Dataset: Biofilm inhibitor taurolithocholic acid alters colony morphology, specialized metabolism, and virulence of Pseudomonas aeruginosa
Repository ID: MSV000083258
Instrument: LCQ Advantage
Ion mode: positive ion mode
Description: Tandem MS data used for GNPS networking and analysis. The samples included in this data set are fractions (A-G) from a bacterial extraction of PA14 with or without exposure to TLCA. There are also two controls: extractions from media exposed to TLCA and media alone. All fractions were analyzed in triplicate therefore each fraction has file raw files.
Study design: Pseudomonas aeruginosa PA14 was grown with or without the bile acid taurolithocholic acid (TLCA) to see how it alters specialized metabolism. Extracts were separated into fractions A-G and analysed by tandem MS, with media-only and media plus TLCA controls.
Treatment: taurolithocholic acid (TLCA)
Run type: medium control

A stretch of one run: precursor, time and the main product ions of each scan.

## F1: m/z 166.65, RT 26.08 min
strong (>30%): 119.84 120.85 148.70 166.82
medium (5-30%): 106.85 138.76
weak (<5%): 122.83 147.93

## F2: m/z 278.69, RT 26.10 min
strong (>30%): 166.59 204.57 260.76 278.92
medium (5-30%): 86.12 137.64 148.98 151.98 214.64 232.95 234.14 250.09 259.56 261.81 273.96
weak (<5%): 122.86 140.70 163.04 221.65 242.02 246.50

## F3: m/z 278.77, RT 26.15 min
strong (>30%): 148.79 166.62 204.47 260.13 278.96
medium (5-30%): 135.76 144.79 236.21 238.43 249.85
weak (<5%): 146.94 149.74 164.30 234.74 245.89 251.51 260.77

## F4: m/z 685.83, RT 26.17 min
strong (>30%): 428.77 429.76 430.76
medium (5-30%): 355.78 358.08 358.94 359.80 372.44 444.44 460.40 461.42
weak (<5%): 284.76 294.57 298.44 341.31 344.47 354.78 360.58 370.68 373.57 388.88 420.23 445.72 446.75 447.51 633.12 646.91 648.65 667.32 686.03

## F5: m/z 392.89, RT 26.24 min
strong (>30%): 148.84 149.85 166.68 260.42 261.52 278.71 279.70
medium (5-30%): 112.67 167.68 181.61 257.91 280.56
weak (<5%): 111.52 113.53 150.65 162.72 163.83 180.83 184.44 238.10 255.71 259.22 262.48 276.01 277.73 374.91

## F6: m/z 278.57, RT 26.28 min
strong (>30%): 148.86 166.68 194.83 204.41 260.67 278.86
medium (5-30%): 114.57 115.83 133.54 219.93 221.79 237.97 249.77 276.74
weak (<5%): 147.21 242.93

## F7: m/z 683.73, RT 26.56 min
strong (>30%): 358.43 428.73
medium (5-30%): 354.81 372.59 460.24
weak (<5%): 284.82 294.81 298.52 324.94 340.79 342.45 357.37 370.62 371.99 386.47 389.68 444.65 683.97

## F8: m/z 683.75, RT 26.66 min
strong (>30%): 358.38 428.72
medium (5-30%): 354.77 372.56 460.53 683.86
weak (<5%): 238.33 284.55 294.58 298.67 312.67 340.48 342.48 356.56 370.75 371.93 386.52 444.72 459.59

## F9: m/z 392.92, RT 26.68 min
strong (>30%): 148.89 149.82 166.61 261.37 278.77 279.64
medium (5-30%): 112.60 150.72 162.95 167.69 168.81 180.84 259.67 260.44 280.65 391.27
weak (<5%): 111.90 113.64 182.00 182.65 189.10 241.39 254.65 257.90 258.62 262.41 274.39 373.95 392.72

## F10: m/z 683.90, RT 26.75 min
strong (>30%): 428.73
medium (5-30%): 354.75 357.99 358.61 372.53 460.34 683.81
weak (<5%): 238.56 284.61 298.63 340.77 370.85 386.50 390.17 444.70 446.52 458.54 459.38

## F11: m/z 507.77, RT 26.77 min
strong (>30%): 165.79 337.68 390.97 391.67 395.66 507.98
medium (5-30%): 254.23 254.96 289.97 365.84 390.06 392.71 397.45 422.60 430.70 448.30 464.12 472.80 477.69 478.91 479.57 488.11 488.88 490.37 492.04
weak (<5%): 179.75 407.08 407.70

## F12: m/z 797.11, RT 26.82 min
strong (>30%): 472.48 502.09 581.82 797.16
medium (5-30%): 328.93 457.06 471.88 491.03 515.10 575.06 762.35

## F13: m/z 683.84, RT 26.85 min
strong (>30%): 428.72
medium (5-30%): 298.45 357.50 358.41 372.49 386.61 444.96 459.82 684.04
weak (<5%): 236.81 238.65 240.79 266.81 268.82 284.46 301.10 312.89 340.40 341.83 354.79 355.68 356.75 370.74 398.49 458.32 459.04 460.65 517.15 565.26 622.18 664.97 666.43 674.52 682.30

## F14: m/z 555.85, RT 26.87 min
strong (>30%): 390.75 555.97
medium (5-30%): 163.69 165.46 193.65 245.89 308.22 326.81 327.81 334.68 360.54 407.79 438.81 446.87
weak (<5%): 238.00 243.60 303.86 311.98 361.45 420.07 472.20 506.08 511.10 526.59 547.13

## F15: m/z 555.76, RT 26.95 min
strong (>30%): 164.68 272.38 284.97 327.07 378.27 390.74 468.11 497.12 522.83
medium (5-30%): 189.63 321.93 328.91 344.72 350.83 351.81 355.71 359.82 371.81 395.19 440.99 456.32 483.55 489.09 508.89 512.89 519.82 537.55 538.96
weak (<5%): 436.15

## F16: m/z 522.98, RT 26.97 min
strong (>30%): 390.74 409.66
medium (5-30%): 390.09 410.58 418.96 504.94 522.92
weak (<5%): 278.65 287.57 297.40 311.79 333.57 366.31 395.57 411.62 439.86 486.86 500.22 508.09 517.52

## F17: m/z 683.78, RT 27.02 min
strong (>30%): 358.45 428.74
medium (5-30%): 354.76 460.28
weak (<5%): 268.74 284.56 298.40 342.55 356.74 357.78 370.64 371.95 372.64 386.38 444.82 446.15 459.49 488.70 683.60

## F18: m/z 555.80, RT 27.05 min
strong (>30%): 390.74 537.81
medium (5-30%): 165.08 166.04 230.22 242.29 278.70 298.99 326.14 327.93 343.09 370.54 371.69 372.54 373.37 412.81 459.95 495.69 556.16
weak (<5%): 265.74 327.08 438.66 448.95 512.20

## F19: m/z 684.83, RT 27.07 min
strong (>30%): 428.70 429.75
medium (5-30%): 354.81 358.43 359.33
weak (<5%): 238.70 280.68 284.55 298.80 355.72 370.63 372.48 386.18 387.66 390.11 427.75 444.60 459.93 460.68 461.56 488.71 666.54 667.54 684.99

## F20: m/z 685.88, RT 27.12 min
strong (>30%): 428.77 429.78 430.78
medium (5-30%): 354.85 355.80 356.76 358.41 359.74 360.58 372.60 445.73 461.58
weak (<5%): 240.07 241.97 266.89 282.89 286.59 298.76 327.24 341.65 370.79 371.91 373.55 374.41 390.22 417.68 444.82 447.48 459.28 460.37 462.43 522.45 563.62 667.42 685.89

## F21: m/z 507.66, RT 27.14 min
strong (>30%): 391.33 418.98 507.86
medium (5-30%): 180.90 236.95 240.74 321.89 325.95 337.22 350.68 351.66 364.08 373.80 376.66 381.35 392.12 395.47 398.30 422.27 427.39 474.72 488.95 489.91
weak (<5%): 311.78 385.90 413.19

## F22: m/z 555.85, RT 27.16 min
strong (>30%): 390.78
medium (5-30%): 165.65 166.69 222.81 258.06 278.84 308.95 315.69 327.60 329.08 370.92 372.82 376.43 424.89 484.13 522.96 537.98 539.11
weak (<5%): 260.09 325.89 366.75 371.99 408.58 423.58 509.94 537.12

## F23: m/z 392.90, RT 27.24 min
strong (>30%): 148.87 149.89 166.68 260.53 261.39 278.70 279.71
medium (5-30%): 162.82 167.62 180.69 259.90 262.44 280.68
weak (<5%): 111.18 112.65 113.86 114.50 150.96 168.68 181.63 255.06 256.45 258.33 259.07 277.69 359.62

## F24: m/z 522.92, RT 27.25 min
strong (>30%): 390.75 409.62
medium (5-30%): 396.01 410.64 523.00
weak (<5%): 196.72 254.65 260.72 278.77 299.81 349.63 361.04 366.53 386.34 390.04 448.79 456.49 466.02 486.00 488.64 503.51 504.12

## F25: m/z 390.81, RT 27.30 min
strong (>30%): 148.86 166.66 278.60
medium (5-30%): 112.55 162.96 180.57 260.36
weak (<5%): 120.75 258.28 259.31 277.24

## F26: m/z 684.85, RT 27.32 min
strong (>30%): 428.76 429.78
medium (5-30%): 354.84 355.82 358.43 359.52 460.31 461.20
weak (<5%): 238.38 293.97 294.78 330.19 340.76 370.89 371.74 372.67 373.37 386.30 404.23 415.26 444.73 445.47 650.55 666.62 682.88 684.74

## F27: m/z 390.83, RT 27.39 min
strong (>30%): 148.85 166.69 278.60
medium (5-30%): 162.83 260.37
weak (<5%): 112.51 149.53 165.98 180.63 259.23

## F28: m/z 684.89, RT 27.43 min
strong (>30%): 428.76 429.77
medium (5-30%): 354.85 358.42 359.42
weak (<5%): 224.78 238.29 284.69 297.87 343.66 355.81 357.36 372.54 373.48 386.44 397.24 444.84 459.72 461.46 489.93 650.68 666.51 684.81

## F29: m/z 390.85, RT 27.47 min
strong (>30%): 148.85 166.61 278.69
medium (5-30%): 180.59 260.36 278.01
weak (<5%): 111.77 112.56 162.80 257.70 259.24

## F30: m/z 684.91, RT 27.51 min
strong (>30%): 428.78 429.80
medium (5-30%): 354.81 358.49 359.47 460.24
weak (<5%): 264.84 284.99 298.74 343.36 355.68 356.94 372.40 373.42 386.52 391.46 402.70 428.00 444.47 445.29 446.21 447.39 461.23 461.84 563.61 650.64 666.49 684.88

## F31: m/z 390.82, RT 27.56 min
strong (>30%): 148.85 166.65 278.69
medium (5-30%): 180.61 259.57 260.38 278.00
weak (<5%): 112.52 148.25 149.52 162.86 358.54

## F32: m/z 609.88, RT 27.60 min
strong (>30%): 354.78
medium (5-30%): 238.39 284.68 298.46 370.73 372.05 386.36 576.76 609.67
weak (<5%): 237.69 252.58 282.98 294.93 296.65 300.80 312.69 316.46 372.68 477.65 488.94 592.65

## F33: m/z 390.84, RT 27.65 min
strong (>30%): 148.85 166.66 278.64
medium (5-30%): 180.57 260.33
weak (<5%): 112.50 162.82 258.38 259.23 277.90 358.67

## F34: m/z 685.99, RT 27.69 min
strong (>30%): 428.82 429.77 430.75
medium (5-30%): 298.62 354.77 355.81 356.77 358.04 358.77 359.66 360.45 372.46 445.89 460.23 461.41 462.54 685.85
weak (<5%): 240.18 270.90 284.78 299.64 300.57 370.83 371.70 373.55 374.60 386.30 387.47 388.45 444.73 446.98 651.81 652.57 667.61

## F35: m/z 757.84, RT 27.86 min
strong (>30%): 298.54 358.38 428.66 502.73
medium (5-30%): 252.62 266.82 280.86 282.34 284.54 297.85 312.53 324.92 344.21 354.64 372.38 414.74 740.46
weak (<5%): 264.74 268.97 296.72 314.34 316.38 328.29 343.20 344.89 356.48 371.12 443.61 446.11 460.27 488.78 508.91 513.18 533.40 534.53 595.69

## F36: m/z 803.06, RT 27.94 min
strong (>30%): 296.75 413.04 444.43
medium (5-30%): 245.81 688.03 714.92 784.28
weak (<5%): 435.06 573.72 647.45

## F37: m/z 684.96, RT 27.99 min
strong (>30%): 428.78 429.78
medium (5-30%): 354.89 355.74 358.46 359.42 372.56 444.61 460.51 461.41 684.83
weak (<5%): 224.64 238.07 266.97 284.74 294.84 298.36 299.45 354.26 370.87 373.51 386.43 427.92 445.61 459.77 651.60 666.48 667.91 682.96

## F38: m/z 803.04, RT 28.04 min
strong (>30%): 412.95
medium (5-30%): 549.27 636.76 690.66 740.03
weak (<5%): 783.84

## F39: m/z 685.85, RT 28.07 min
strong (>30%): 428.79 429.80 430.73
medium (5-30%): 354.81 355.91 358.54 359.54 360.46 372.86 374.42 445.65 461.40 462.27
weak (<5%): 221.90 252.24 268.82 282.80 299.56 314.73 341.85 343.17 356.72 357.82 370.86 371.97 386.82 387.85 444.46 446.68 447.51 460.40 651.90 667.41 668.51 684.13 685.74

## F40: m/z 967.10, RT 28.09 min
strong (>30%): 466.02
medium (5-30%): 483.58 949.25 965.23
weak (<5%): 301.67 322.97 339.61 340.75 342.01 357.76 369.83 406.66 618.29 621.30 631.34 632.06 757.98 766.20 769.14 842.63 912.36 913.53 930.59 967.44
